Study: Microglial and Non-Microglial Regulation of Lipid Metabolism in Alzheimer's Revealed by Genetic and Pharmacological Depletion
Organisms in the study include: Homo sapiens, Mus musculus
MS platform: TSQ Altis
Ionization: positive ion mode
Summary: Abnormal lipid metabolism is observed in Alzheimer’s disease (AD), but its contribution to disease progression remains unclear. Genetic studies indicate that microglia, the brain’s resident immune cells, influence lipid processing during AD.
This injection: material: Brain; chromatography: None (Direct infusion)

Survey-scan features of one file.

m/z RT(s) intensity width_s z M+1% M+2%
636.4 57 9.1e5 5 - - -
943.7 57 7.5e5 261 - - -
778.5 57 7.3e5 308 - - -
772.5 57 7.0e5 262 - - -
634.2 57 6.4e5 249 - - -
635.4 57 5.4e5 251 - - -
810.0 57 4.7e5 249 - - -
868.1 57 4.6e5 260 - - -
676.4 57 4.5e5 250 - - -
922.8 57 4.5e5 9 - - -
882.5 57 4.1e5 19 - - -
730.5 58 7.2e5 267 - - -
733.7 58 5.2e5 247 - - -
636.1 58 5.1e5 248 - - -
763.2 58 5.0e5 5 - - -
914.5 58 4.6e5 269 - - -
585.1 58 4.3e5 19 - - -
846.1 58 4.3e5 4 - - -
649.3 58 4.1e5 254 - - -
537.3 58 7.2e5 7 - - -
744.4 58 6.9e5 272 - - -
718.9 58 5.9e5 17 - - -
743.5 58 5.6e5 317 - - -
621.0 58 5.6e5 264 - - -
593.0 58 5.4e5 5 - - -
639.3 58 5.0e5 5 1 63 -
510.5 58 4.8e5 4 - - -
720.3 58 4.5e5 249 - - -
687.6 58 4.5e5 8 - - -
727.5 58 4.4e5 15 - - -
904.4 58 4.1e5 261 - - -
723.5 59 1.1e6 279 - - -
721.5 59 7.8e5 270 - - -
552.9 59 6.3e5 15 - - -
549.3 59 6.0e5 10 - - -
720.9 59 5.9e5 256 - - -
527.2 59 5.7e5 45 - - -
580.2 59 5.6e5 21 - - -
744.6 59 5.3e5 259 - - -
864.4 59 5.3e5 251 - - -
603.5 59 5.2e5 280 - - -
863.0 59 4.5e5 260 - - -
579.3 59 4.4e5 21 - - -
629.5 59 4.2e5 247 - - -
535.1 59 4.2e5 5 - - -
714.4 59 5.9e5 253 1 69 -
716.7 59 5.7e5 249 - - -
658.4 59 5.5e5 273 - - -
823.1 59 5.1e5 3 - - -
715.0 59 5.0e5 250 - - -
519.0 59 4.8e5 11 - - -
717.7 59 4.8e5 247 - - -
674.3 59 4.7e5 253 - - -
826.4 59 4.7e5 252 - - -
604.3 59 4.6e5 254 - - -
824.8 59 4.4e5 246 - - -
859.6 59 4.3e5 258 - - -
685.1 59 4.2e5 4 - - -
749.3 60 7.8e5 247 - - -
725.1 60 6.5e5 247 - - -
716.5 60 5.9e5 255 - - -
652.3 60 5.7e5 257 - - -
778.1 60 5.2e5 255 - - -
551.2 60 5.0e5 6 - - -
717.5 60 5.0e5 251 - - -
878.5 60 4.8e5 271 - - -
533.7 60 4.8e5 3 - - -
730.0 60 4.5e5 245 - - -
633.6 60 6.9e5 248 - - -
863.6 60 5.6e5 245 - - -
865.2 60 4.9e5 245 - - -
779.0 60 4.9e5 250 - - -
703.1 60 4.5e5 245 - - -
913.6 60 4.2e5 272 - - -
728.0 60 4.1e5 245 - - -
643.5 301 4.6e5 252 - - -
698.4 302 5.5e5 269 - - -
856.2 303 4.9e5 8 - - -
825.5 305 6.9e5 5 - - -
661.0 306 8.0e5 4 - - -
661.7 306 5.9e5 18 1 56 -
727.2 307 4.6e5 28 - - -
810.8 307 4.5e5 7 - - -
835.5 307 8.8e5 6 - - -
630.3 307 7.1e5 8 - - -
712.4 309 1.5e6 5 - - -
892.6 310 6.2e5 8 - - -
803.7 310 5.8e5 257 - - -
730.8 310 4.7e5 10 - - -
997.9 310 4.6e5 22 - - -
957.9 310 4.1e5 9 1 85 -
901.7 311 6.7e5 18 - - -
801.5 311 5.1e5 260 - - -
826.1 311 4.1e5 7 - - -
646.4 312 8.6e5 3 - - -
869.6 313 6.6e5 4 - - -
872.4 313 4.2e5 6 - - -
752.6 314 6.2e5 8 - - -
882.6 314 5.7e5 6 - - -
819.6 315 1.0e6 7 - - -
